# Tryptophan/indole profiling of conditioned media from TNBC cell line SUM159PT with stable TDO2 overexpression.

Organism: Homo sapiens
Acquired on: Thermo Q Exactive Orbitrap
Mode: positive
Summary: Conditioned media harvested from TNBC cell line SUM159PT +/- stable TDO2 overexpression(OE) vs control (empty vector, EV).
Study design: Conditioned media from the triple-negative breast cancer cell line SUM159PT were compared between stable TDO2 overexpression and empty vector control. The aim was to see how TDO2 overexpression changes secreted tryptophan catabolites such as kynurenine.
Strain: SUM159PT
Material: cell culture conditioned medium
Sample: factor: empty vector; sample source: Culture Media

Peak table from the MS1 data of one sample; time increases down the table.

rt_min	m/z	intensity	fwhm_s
0.61	766.916	1.4e5	1
0.61	285.988	1.3e5	1
0.61	561.873	1.2e5	2
0.61	263.013	9.6e4	2
0.61	322.886	4.9e5	1
0.61	120.003	4.4e5	3
0.61	368.892	4.0e5	1
0.61	327.015	3.8e5	2
0.61	186.912	3.1e5	3
0.61	629.860	2.2e5	1
0.61	381.078	2.0e5	4
0.61	192.080	1.3e5	3
0.61	172.068	1.1e5	2
0.62	367.031	5.4e5	2
0.62	324.096	4.0e5	2
0.62	679.124	3.9e5	1
0.62	435.018	3.2e5	2
0.62	199.990	2.6e5	4
0.62	92.981	2.2e5	3
0.62	259.027	2.0e5	1
0.62	181.073	1.6e5	2
0.62	318.079	1.6e5	1
0.62	503.005	1.3e5	1
0.62	150.932	5.9e5	2
0.62	478.999	5.2e5	1
0.62	177.024	4.9e5	4
0.62	534.961	4.9e5	1
0.62	271.039	4.1e5	2
0.62	348.079	3.7e5	1
0.62	345.029	3.2e5	1
0.62	235.056	3.1e5	3
0.62	245.063	2.9e5	1
0.62	290.875	2.9e5	1
0.62	433.092	2.8e5	2
0.62	479.162	2.7e5	1
0.62	65.271	2.3e5	2
0.62	301.140	2.2e5	4
0.62	104.992	2.1e5	1
0.62	180.056	9.0e4	2
0.62	293.024	8.7e4	2
0.63	468.970	5.7e5	1
0.63	213.074	4.4e5	2
0.63	222.868	4.1e5	1
0.63	180.074	3.6e5	2
0.63	244.870	2.8e5	2
0.63	180.904	2.3e5	6
0.63	188.175	2.3e5	2
0.63	157.134	1.0e5	2
0.63	268.846	5.7e5	1
0.63	210.888	4.5e5	1
0.63	136.048	3.9e5	1
0.63	357.002	3.1e5	2
0.63	334.999	3.0e5	1
0.63	255.059	2.2e5	2
0.63	661.063	2.1e5	2
0.63	336.997	1.7e5	2
0.63	290.855	1.6e5	1
0.63	719.022	1.2e5	1
0.64	244.079	5.8e5	4
0.64	460.938	5.8e5	2
0.64	576.856	5.5e5	2
0.64	240.104	5.0e5	2
0.64	435.199	5.0e5	2
0.64	440.724	4.9e5	1
0.64	280.847	4.8e5	3
0.64	164.029	4.8e5	4
0.64	384.763	4.8e5	1
0.64	158.092	4.7e5	4
0.64	572.862	4.3e5	2
0.64	579.126	3.9e5	2
0.64	271.964	3.9e5	3
0.64	601.108	3.8e5	2
0.64	518.897	3.6e5	2
0.64	402.980	3.5e5	2
0.64	632.817	3.4e5	1
0.64	313.017	3.2e5	2
0.64	463.132	3.0e5	3
0.64	659.066	3.0e5	2
0.64	496.915	2.9e5	2
0.64	416.957	2.9e5	2
0.64	224.885	2.8e5	3
0.64	460.986	2.8e5	3
0.64	737.284	2.8e5	2
0.64	151.048	2.7e5	3
0.64	170.092	2.7e5	2
0.64	414.960	2.6e5	2
0.64	340.802	2.3e5	2
0.64	306.957	2.3e5	2
0.64	634.815	2.3e5	1
0.64	338.805	2.3e5	3
0.64	370.976	2.3e5	1
0.64	515.139	2.2e5	2
0.64	315.015	2.1e5	2
0.64	578.854	2.0e5	1
0.64	474.916	1.9e5	2
0.64	776.981	1.9e5	2
0.64	637.084	1.9e5	1
0.64	603.105	1.9e5	2
0.64	639.082	1.7e5	1
0.64	451.120	1.7e5	3
